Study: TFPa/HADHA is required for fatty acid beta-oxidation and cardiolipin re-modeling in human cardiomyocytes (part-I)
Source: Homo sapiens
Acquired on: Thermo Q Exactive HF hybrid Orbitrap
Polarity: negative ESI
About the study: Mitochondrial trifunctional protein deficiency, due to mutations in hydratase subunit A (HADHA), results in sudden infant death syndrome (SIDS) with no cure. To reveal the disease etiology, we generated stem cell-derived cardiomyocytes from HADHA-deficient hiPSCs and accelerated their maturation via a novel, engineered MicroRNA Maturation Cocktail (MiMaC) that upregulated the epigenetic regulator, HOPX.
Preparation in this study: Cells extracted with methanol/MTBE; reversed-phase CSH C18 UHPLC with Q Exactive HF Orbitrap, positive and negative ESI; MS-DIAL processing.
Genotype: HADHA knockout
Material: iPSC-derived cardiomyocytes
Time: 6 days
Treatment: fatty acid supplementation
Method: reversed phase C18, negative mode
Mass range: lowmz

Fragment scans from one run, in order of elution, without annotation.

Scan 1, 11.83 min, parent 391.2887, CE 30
(86.715,0.12)
(160.761,0.12)
(163.329,0.10)
(213.352,0.97)
(304.250,0.15)
(325.318,0.11)
(331.267,1.00)

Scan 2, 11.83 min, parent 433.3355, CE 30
(126.998,0.46)
(283.265,1.00)
(331.268,0.83)
(351.253,0.47)

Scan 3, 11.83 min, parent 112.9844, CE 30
(71.810,1.00)
(74.313,0.96)

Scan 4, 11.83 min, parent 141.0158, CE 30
(72.106,0.82)
(82.008,0.93)
(83.066,0.82)
(88.110,0.90)
(89.919,0.90)
(129.992,0.83)
(134.179,0.88)
(134.926,0.85)
(136.061,1.00)

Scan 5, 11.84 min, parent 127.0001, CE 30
(126.904,1.00)

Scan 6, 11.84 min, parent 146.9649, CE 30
(78.411,1.00)
(111.738,0.93)

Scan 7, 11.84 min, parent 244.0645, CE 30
(100.932,0.42)
(115.920,1.00)
(132.922,0.03)
(158.975,0.37)
(166.032,0.10)
(184.043,0.73)
(217.900,0.12)

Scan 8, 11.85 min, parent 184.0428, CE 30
(76.969,0.06)
(78.984,0.01)
(94.979,0.03)
(148.021,0.01)
(166.032,0.13)
(182.027,0.01)
(184.043,1.00)

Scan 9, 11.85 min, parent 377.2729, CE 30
(184.065,0.87)
(234.155,0.86)
(250.759,0.82)
(300.904,1.00)

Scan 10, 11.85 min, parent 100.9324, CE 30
(99.925,0.50)
(100.932,1.00)
(100.953,0.01)

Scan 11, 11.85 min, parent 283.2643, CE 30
(283.191,0.01)
(283.204,0.01)
(283.264,1.00)
(283.323,0.01)
(283.340,0.01)

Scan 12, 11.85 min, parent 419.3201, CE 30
(89.862,0.80)
(237.737,0.90)
(337.236,1.00)
(358.002,0.81)
(388.674,0.94)
